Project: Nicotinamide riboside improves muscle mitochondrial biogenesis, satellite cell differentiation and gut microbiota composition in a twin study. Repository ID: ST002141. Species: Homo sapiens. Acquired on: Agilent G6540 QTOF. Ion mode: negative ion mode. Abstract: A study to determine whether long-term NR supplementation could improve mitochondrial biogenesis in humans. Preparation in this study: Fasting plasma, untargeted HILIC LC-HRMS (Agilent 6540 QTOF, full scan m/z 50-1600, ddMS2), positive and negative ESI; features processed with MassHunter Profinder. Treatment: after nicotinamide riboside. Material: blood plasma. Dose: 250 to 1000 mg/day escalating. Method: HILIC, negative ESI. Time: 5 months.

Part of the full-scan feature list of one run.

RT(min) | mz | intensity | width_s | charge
6.71 | 356.996 | 1.1e3 | 13 | -
6.71 | 330.985 | 8.3e2 | 4 | -
6.72 | 300.992 | 1.0e3 | 14 | -
6.72 | 763.010 | 9.4e2 | 9 | -
6.72 | 256.987 | 8.9e2 | 7 | -
6.72 | 388.989 | 8.8e2 | 6 | -
6.72 | 456.991 | 8.4e2 | 7 | -
6.72 | 250.994 | 8.1e2 | 29 | -
6.73 | 502.991 | 8.5e2 | 17 | -
6.74 | 244.987 | 1.1e3 | 22 | -
6.74 | 294.986 | 1.0e3 | 42 | -
6.74 | 290.990 | 9.3e2 | 7 | -
6.74 | 564.991 | 8.5e2 | 9 | -
6.75 | 318.981 | 8.8e2 | 10 | -
6.75 | 416.996 | 8.7e2 | 23 | -
6.76 | 508.990 | 8.8e2 | 16 | -
6.76 | 368.991 | 8.1e2 | 17 | -
6.77 | 472.997 | 9.3e2 | 19 | -
6.77 | 613.001 | 8.3e2 | 21 | -
6.78 | 396.989 | 1.0e3 | 10 | -
6.78 | 486.999 | 9.4e2 | 29 | -
6.78 | 412.997 | 9.1e2 | 12 | -
6.78 | 458.990 | 9.0e2 | 8 | -
6.78 | 440.993 | 8.5e2 | 2 | -
6.78 | 520.998 | 8.3e2 | 8 | -
6.79 | 400.990 | 9.0e2 | 6 | -
6.80 | 654.998 | 1.1e3 | 8 | -
6.80 | 426.990 | 1.1e3 | 62 | -
6.80 | 601.002 | 9.7e2 | 31 | -
6.80 | 522.992 | 8.8e2 | 2 | -
6.80 | 490.991 | 8.5e2 | 7 | -
6.80 | 538.994 | 8.2e2 | 10 | -
6.81 | 338.996 | 1.0e3 | 12 | -
6.81 | 616.997 | 9.2e2 | 21 | -
6.81 | 342.997 | 8.0e2 | 5 | -
6.81 | 548.992 | 8.0e2 | 9 | -
6.82 | 358.995 | 1.1e3 | 61 | -
6.82 | 356.991 | 8.7e2 | 5 | -
6.82 | 669.001 | 8.2e2 | 22 | -
6.83 | 562.997 | 8.6e2 | 6 | -
